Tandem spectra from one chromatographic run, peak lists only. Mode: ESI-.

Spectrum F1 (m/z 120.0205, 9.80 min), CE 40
66.010 = 1251, 93.021 = 10000

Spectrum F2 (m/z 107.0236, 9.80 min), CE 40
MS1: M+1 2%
61.314 = 2856, 66.010 = 4117, 74.645 = 2729, 91.624 = 3221, 107.024 = 10000

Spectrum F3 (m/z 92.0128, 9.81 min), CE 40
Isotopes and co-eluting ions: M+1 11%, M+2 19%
53.930 = 7215, 56.954 = 8272, 66.010 = 10000, 86.080 = 7270

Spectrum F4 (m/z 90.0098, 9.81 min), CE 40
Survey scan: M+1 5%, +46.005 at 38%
54.095 = 2211, 60.715 = 2659, 66.688 = 2322, 68.942 = 2108, 69.238 = 2249, 72.101 = 2295, 90.010 = 10000

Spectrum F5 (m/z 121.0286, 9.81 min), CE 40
54.013 = 3341, 65.015 = 4916, 66.010 = 5799, 93.021 = 6882, 94.018 = 6672, 94.025 = 10000, 96.916 = 3641

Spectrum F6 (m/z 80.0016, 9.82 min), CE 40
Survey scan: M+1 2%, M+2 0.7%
51.337 = 1273, 80.002 = 10000

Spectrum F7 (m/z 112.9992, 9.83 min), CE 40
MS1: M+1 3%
65.853 = 1731, 66.854 = 1498, 79.296 = 1492, 113.000 = 10000

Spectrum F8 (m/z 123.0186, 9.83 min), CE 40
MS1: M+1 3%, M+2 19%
55.328 = 8706, 92.065 = 9312, 94.499 = 8179, 111.576 = 9771, 118.859 = 10000

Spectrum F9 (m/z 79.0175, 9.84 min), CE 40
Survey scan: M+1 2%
62.252 = 1073, 73.451 = 1028, 79.018 = 10000

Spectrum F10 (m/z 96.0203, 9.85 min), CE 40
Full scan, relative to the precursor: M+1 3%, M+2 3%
56.939 = 1250, 81.931 = 982, 96.020 = 10000

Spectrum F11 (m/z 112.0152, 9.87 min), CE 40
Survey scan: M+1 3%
50.255 = 5513, 65.626 = 5503, 66.654 = 5679, 70.740 = 4583, 112.016 = 10000

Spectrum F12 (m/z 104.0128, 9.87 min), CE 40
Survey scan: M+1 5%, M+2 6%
61.189 = 407, 65.678 = 406, 72.042 = 391, 104.013 = 10000

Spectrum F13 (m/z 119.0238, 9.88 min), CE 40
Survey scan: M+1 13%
66.010 = 10000, 67.042 = 3611, 101.953 = 4087

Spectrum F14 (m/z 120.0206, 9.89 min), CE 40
66.010 = 1309, 93.021 = 10000

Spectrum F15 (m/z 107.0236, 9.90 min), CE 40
53.017 = 6968, 53.986 = 8721, 60.991 = 7700, 64.961 = 7637, 64.966 = 10000, 68.913 = 8804, 98.134 = 7905, 104.891 = 7358

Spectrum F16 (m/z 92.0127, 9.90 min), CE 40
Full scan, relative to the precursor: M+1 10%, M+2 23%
66.010 = 10000, 69.962 = 7480

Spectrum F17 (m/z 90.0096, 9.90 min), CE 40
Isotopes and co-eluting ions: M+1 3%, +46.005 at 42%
60.111 = 1533, 90.010 = 10000

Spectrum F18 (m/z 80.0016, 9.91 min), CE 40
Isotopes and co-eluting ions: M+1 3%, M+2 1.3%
51.846 = 1510, 53.885 = 1398, 56.758 = 1418, 71.040 = 1532, 74.705 = 2190, 80.002 = 10000

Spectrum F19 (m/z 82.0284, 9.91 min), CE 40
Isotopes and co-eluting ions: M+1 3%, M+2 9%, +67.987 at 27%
60.300 = 1186, 82.029 = 10000

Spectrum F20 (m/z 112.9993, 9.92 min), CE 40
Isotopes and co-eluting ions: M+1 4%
58.896 = 1431, 69.317 = 1307, 88.317 = 1548, 113.000 = 10000

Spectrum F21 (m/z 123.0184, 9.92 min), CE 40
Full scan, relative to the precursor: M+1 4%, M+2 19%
51.390 = 8657, 57.137 = 10000

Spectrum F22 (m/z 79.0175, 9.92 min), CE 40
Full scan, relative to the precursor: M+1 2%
79.018 = 10000

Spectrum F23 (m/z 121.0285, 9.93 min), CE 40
65.015 = 4057, 93.010 = 4776, 93.021 = 7949, 94.018 = 6059, 94.025 = 10000

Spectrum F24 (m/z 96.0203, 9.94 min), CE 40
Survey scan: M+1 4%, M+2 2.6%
62.305 = 1008, 96.021 = 10000

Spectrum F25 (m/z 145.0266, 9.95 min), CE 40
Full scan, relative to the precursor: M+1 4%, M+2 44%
66.010 = 3472, 145.027 = 10000

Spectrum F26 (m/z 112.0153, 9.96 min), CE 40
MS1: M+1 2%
67.468 = 3691, 69.258 = 3765, 92.296 = 3145, 105.951 = 3333, 112.016 = 10000

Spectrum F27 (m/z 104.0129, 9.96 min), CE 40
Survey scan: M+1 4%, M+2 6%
50.255 = 369, 58.103 = 395, 86.800 = 440, 104.013 = 10000

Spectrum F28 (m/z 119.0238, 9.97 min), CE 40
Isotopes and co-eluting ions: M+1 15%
66.010 = 10000, 67.773 = 2529, 69.366 = 3142, 76.959 = 3242, 96.438 = 2673, 110.818 = 3618

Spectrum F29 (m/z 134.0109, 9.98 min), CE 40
53.912 = 519, 66.010 = 7344, 93.021 = 870, 107.024 = 3206, 107.037 = 955, 114.087 = 491, 134.011 = 10000

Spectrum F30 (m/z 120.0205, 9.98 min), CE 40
66.010 = 1218, 93.021 = 10000

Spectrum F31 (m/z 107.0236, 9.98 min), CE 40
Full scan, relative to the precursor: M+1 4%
66.010 = 4230, 103.921 = 2617, 107.025 = 10000

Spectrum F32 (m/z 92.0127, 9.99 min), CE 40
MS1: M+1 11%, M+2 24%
55.289 = 6836, 62.135 = 6885, 62.753 = 7051, 65.015 = 6787, 66.010 = 10000, 72.262 = 6899

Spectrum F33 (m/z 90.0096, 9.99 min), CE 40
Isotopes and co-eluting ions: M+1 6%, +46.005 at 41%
61.938 = 2205, 62.418 = 2045, 74.275 = 2295, 90.010 = 10000

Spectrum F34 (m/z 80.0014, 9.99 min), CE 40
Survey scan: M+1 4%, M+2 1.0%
52.223 = 1232, 54.390 = 1241, 54.650 = 1254, 55.767 = 1440, 56.154 = 1229, 56.734 = 1375, 57.230 = 1267, 57.563 = 1272, 58.249 = 1214, 58.821 = 1342, 61.660 = 1534, 65.290 = 1273, 68.597 = 1207, 75.136 = 1219, 78.059 = 1157, 80.002 = 10000

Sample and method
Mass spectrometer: Thermo Orbitrap Exploris 120
Sample: run type: pooled QC; chromatography: HILIC; Premier ZHILIC column (2.1 × 100 mm, 1.7 μm); material: Colon
Study: In Vivo Metabolic Flux Analysis of Glycolysis and the Pentose Phosphate Pathway Using U-¹³C-Glucose Stable Isotope Tracing
